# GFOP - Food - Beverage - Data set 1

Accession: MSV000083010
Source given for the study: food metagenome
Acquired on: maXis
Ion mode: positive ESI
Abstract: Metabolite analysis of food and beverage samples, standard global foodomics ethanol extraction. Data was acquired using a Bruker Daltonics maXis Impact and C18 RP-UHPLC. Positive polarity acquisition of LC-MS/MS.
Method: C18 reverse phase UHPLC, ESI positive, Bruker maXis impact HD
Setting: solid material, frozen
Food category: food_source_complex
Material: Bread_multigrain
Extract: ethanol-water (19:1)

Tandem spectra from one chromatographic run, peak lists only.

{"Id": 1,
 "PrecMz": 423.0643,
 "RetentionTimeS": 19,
 "peak_list": {"203.0530": 269, "205.0664": 148, "223.0679": 105, "241.0320": 141, "241.0739": 101, "245.0621": 112, "259.0432": 65, "259.0779": 113, "261.0438": 70, "265.0754": 94, "365.1046": 999, "366.1105": 113, "387.1368": 142, "421.1348": 94}}

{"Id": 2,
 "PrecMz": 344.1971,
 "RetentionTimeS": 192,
 "peak_list": {"108.0453": 102, "122.0968": 60, "127.0381": 46, "134.0975": 84, "138.0567": 38, "165.1032": 39, "342.1026": 30, "344.1971": 999}}

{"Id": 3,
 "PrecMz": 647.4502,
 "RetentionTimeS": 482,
 "peak_list": {"184.0719": 247, "277.2130": 36, "317.2045": 43, "335.2200": 36, "353.2278": 83, "645.4406": 55, "647.4467": 999}}

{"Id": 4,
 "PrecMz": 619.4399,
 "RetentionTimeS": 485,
 "peak_list": {"291.9368": 61, "331.9525": 92, "351.9622": 89, "393.9695": 197, "413.9773": 147, "415.9725": 123, "455.9895": 218, "457.9862": 55, "475.9955": 214, "477.9895": 409, "540.0068": 999, "541.0050": 92, "558.0179": 381, "619.4395": 867}}

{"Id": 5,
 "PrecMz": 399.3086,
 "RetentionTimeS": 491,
 "peak_list": {"175.0162": 121, "231.0813": 90, "399.3081": 999}}

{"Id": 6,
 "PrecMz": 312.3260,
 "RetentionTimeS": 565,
 "peak_list": {"88.0761": 126, "312.3253": 999}}

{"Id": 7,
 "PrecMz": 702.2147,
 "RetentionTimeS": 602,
 "peak_list": {"223.0635": 457, "225.0454": 264, "266.9966": 180, "285.0115": 340, "299.0612": 633, "355.0696": 999, "356.0710": 464, "357.0667": 225, "359.0280": 501, "371.0986": 260, "429.0885": 312, "563.5037": 418, "564.5028": 172, "601.5004": 140}}

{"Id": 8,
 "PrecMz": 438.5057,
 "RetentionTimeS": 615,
 "peak_list": {"173.0190": 103, "242.2829": 29, "438.5014": 999}}

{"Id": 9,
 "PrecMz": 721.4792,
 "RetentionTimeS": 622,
 "peak_list": {"120.9678": 196, "184.0717": 353, "441.2366": 89, "577.5047": 86, "599.5011": 120, "601.5220": 831, "602.5221": 331, "603.5323": 114, "621.4927": 178, "622.4983": 89, "623.5019": 999, "624.5065": 420, "719.4707": 174, "721.4775": 420}}

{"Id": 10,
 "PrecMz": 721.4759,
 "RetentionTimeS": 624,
 "peak_list": {"120.9660": 200, "175.1500": 60, "184.0742": 317, "263.2375": 72, "599.5056": 142, "601.5198": 671, "602.5231": 460, "603.5251": 105, "621.4921": 198, "623.5004": 999, "624.5019": 450, "625.5277": 58, "719.4591": 108, "721.4777": 582}}

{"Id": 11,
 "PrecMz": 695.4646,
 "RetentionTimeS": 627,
 "peak_list": {"155.0112": 74, "263.2375": 119, "265.2525": 91, "337.2753": 120, "339.2896": 79, "575.5018": 139, "576.5138": 60, "597.4874": 158, "598.4918": 80, "599.5010": 186, "600.5030": 68, "601.5176": 999, "602.5227": 203, "695.4606": 87}}

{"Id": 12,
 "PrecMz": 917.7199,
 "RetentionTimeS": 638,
 "peak_list": {"184.0717": 211, "319.2251": 98, "597.4838": 33, "599.4993": 37, "601.5195": 63, "602.5143": 27, "615.4968": 50, "616.5018": 35, "621.4861": 25, "635.4673": 33, "637.4784": 106, "638.4861": 48, "914.7600": 27, "917.7207": 999}}

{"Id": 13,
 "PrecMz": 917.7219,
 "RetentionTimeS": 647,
 "peak_list": {"184.0738": 147, "317.2096": 24, "319.2221": 72, "320.2251": 25, "599.5095": 42, "600.5159": 30, "601.5241": 26, "602.5258": 21, "615.4927": 28, "637.4821": 100, "638.4792": 35, "914.7561": 23, "915.7137": 39, "917.7208": 999}}

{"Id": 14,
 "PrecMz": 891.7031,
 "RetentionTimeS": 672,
 "peak_list": {"277.2163": 45, "317.2097": 152, "318.2141": 30, "595.4701": 24, "597.4756": 22, "599.5012": 35, "601.5248": 46, "611.4707": 43, "613.4794": 31, "614.4937": 21, "615.4946": 51, "635.4627": 68, "636.4675": 24, "891.7059": 999}}

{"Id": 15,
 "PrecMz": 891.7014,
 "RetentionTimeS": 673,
 "peak_list": {"179.1450": 23, "277.2132": 54, "317.2107": 126, "318.2114": 19, "599.5038": 26, "601.5163": 26, "611.4645": 49, "613.4792": 37, "614.4841": 30, "615.5012": 43, "616.5040": 18, "635.4657": 50, "636.4735": 27, "891.7038": 999}}

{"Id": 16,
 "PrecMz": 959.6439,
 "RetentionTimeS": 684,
 "peak_list": {"87.0442": 68, "117.0910": 46, "157.1220": 58, "592.3721": 54, "707.4588": 58, "765.4976": 59, "823.5320": 36, "939.6279": 38, "959.6394": 999}}

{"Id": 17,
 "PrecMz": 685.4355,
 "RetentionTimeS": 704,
 "peak_list": {"683.4552": 12, "685.4370": 999}}

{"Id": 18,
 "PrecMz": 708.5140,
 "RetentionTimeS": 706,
 "peak_list": {"439.2028": 142, "495.2674": 721, "496.2721": 296, "497.2704": 42, "551.3286": 908, "552.3316": 317, "553.3359": 98, "607.3907": 999, "608.3988": 464, "609.4009": 85, "663.4546": 793, "664.4570": 383, "665.4684": 126}}

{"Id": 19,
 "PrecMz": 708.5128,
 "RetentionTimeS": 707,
 "peak_list": {"439.2039": 166, "495.2668": 749, "496.2679": 206, "497.2759": 48, "551.3278": 999, "552.3327": 353, "553.3328": 54, "607.3895": 896, "608.3942": 501, "609.4036": 88, "610.3978": 41, "663.4541": 805, "664.4582": 362, "665.4592": 119}}

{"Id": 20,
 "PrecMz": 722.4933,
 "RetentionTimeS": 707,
 "peak_list": {"439.2051": 40, "495.2665": 167, "496.2726": 90, "551.3281": 277, "552.3298": 113, "578.5223": 49, "599.5035": 82, "607.3912": 254, "608.3939": 77, "663.4548": 151, "664.4594": 79, "685.4366": 999, "686.4392": 354}}

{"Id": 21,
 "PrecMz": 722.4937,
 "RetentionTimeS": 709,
 "peak_list": {"495.2661": 155, "551.3270": 298, "552.3347": 173, "578.5258": 199, "599.5060": 410, "600.5086": 150, "601.5182": 85, "607.3948": 243, "608.3940": 126, "623.5002": 142, "663.4516": 208, "664.4619": 121, "685.4341": 999, "686.4411": 425}}

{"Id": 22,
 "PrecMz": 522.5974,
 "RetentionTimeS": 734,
 "peak_list": {"520.5837": 38, "522.5956": 999}}

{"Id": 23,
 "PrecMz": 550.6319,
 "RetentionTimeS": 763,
 "peak_list": {"547.4105": 33, "548.6140": 30, "550.6302": 999}}

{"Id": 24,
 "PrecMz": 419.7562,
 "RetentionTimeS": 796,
 "peak_list": {"86.0964": 251, "125.0008": 211, "163.0143": 363, "184.0716": 287, "255.0685": 96, "331.1382": 90, "333.1503": 283, "334.1588": 138, "335.1664": 999, "336.1695": 239, "337.1782": 106, "351.1610": 157, "353.1776": 221, "355.1913": 266}}
